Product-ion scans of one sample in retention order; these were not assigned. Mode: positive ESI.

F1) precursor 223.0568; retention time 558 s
mz:192.004 | rel:100; mz:129.078 | rel:95; mz:190.993 | rel:95; mz:107.074 | rel:83; mz:209.006 | rel:83; mz:133.011 | rel:76; mz:147.084 | rel:76; mz:147.107 | rel:69; mz:105.066 | rel:67; mz:205.195 | rel:67

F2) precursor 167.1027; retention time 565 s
mz:95.082 | rel:100; mz:95.088 | rel:72; mz:95.076 | rel:58; mz:137.987 | rel:55; mz:95.107 | rel:50; mz:121.061 | rel:50; mz:103.051 | rel:48; mz:103.058 | rel:45; mz:137.979 | rel:43; mz:95.113 | rel:42

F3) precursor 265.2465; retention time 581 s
mz:102.125 | rel:100; mz:127.044 | rel:23; mz:98.954 | rel:22; mz:105.066 | rel:20; mz:109.101 | rel:20; mz:100.947 | rel:19; mz:148.977 | rel:18; mz:149.140 | rel:17; mz:98.947 | rel:16; mz:100.954 | rel:16

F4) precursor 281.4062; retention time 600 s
mz:135.004 | rel:100; mz:149.016 | rel:100; mz:133.114 | rel:97; mz:112.955 | rel:86; mz:142.075 | rel:75; mz:109.101 | rel:72; mz:133.019 | rel:69; mz:121.096 | rel:61; mz:155.901 | rel:44

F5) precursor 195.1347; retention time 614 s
mz:108.049 | rel:100; mz:111.080 | rel:100; mz:96.936 | rel:76; mz:111.087 | rel:72; mz:96.930 | rel:69; mz:108.042 | rel:69; mz:108.055 | rel:55; mz:111.073 | rel:55; mz:96.942 | rel:41; mz:155.885 | rel:41

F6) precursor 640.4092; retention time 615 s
mz:411.690 | rel:100; mz:411.664 | rel:76; mz:411.767 | rel:68; mz:337.267 | rel:62; mz:337.278 | rel:54; mz:337.255 | rel:48; mz:155.101 | rel:41; mz:196.118 | rel:41; mz:155.093 | rel:40; mz:109.101 | rel:34

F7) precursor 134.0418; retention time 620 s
mz:125.098 | rel:100

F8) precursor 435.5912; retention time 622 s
mz:102.125 | rel:100; mz:102.119 | rel:99; mz:102.131 | rel:63; mz:102.138 | rel:41; mz:102.112 | rel:40; mz:411.690 | rel:37; mz:411.664 | rel:33; mz:103.129 | rel:28; mz:105.066 | rel:22; mz:97.061 | rel:21

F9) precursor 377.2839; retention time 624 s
mz:102.125 | rel:100; mz:102.131 | rel:94; mz:209.125 | rel:71; mz:149.132 | rel:67; mz:209.116 | rel:64; mz:95.082 | rel:58; mz:209.135 | rel:58; mz:149.140 | rel:52; mz:105.073 | rel:51; mz:102.119 | rel:48

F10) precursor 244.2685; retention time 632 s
mz:95.088 | rel:100; mz:157.005 | rel:100; mz:95.082 | rel:98; mz:126.973 | rel:68; mz:156.997 | rel:68; mz:157.013 | rel:67; mz:242.268 | rel:63; mz:98.096 | rel:61; mz:199.064 | rel:60; mz:142.977 | rel:58

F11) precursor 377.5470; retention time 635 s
mz:157.100 | rel:100; mz:159.112 | rel:90; mz:95.082 | rel:43; mz:129.064 | rel:43; mz:161.138 | rel:38; mz:123.124 | rel:35; mz:95.076 | rel:30; mz:95.088 | rel:28; mz:164.143 | rel:27; mz:251.166 | rel:25

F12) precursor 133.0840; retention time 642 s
mz:125.098 | rel:100; mz:98.960 | rel:70; mz:98.954 | rel:65

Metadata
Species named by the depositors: Fungi
Acquired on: micrOTOF
Preparation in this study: Crude extracts of fungal pure cultures analysed by UPLC-HR-ESI-MS/MS on a micrOTOF instrument.
Run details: setting: root endosphere of plants, Europe; material: crude extract of pure culture; method: UPLC-HR-ESI-MS/MS micrOTOF
Study: Metabolomics-based chemotaxonomy of root endophytic fungi - UPLC-HR-ESI-MS/MS dataset
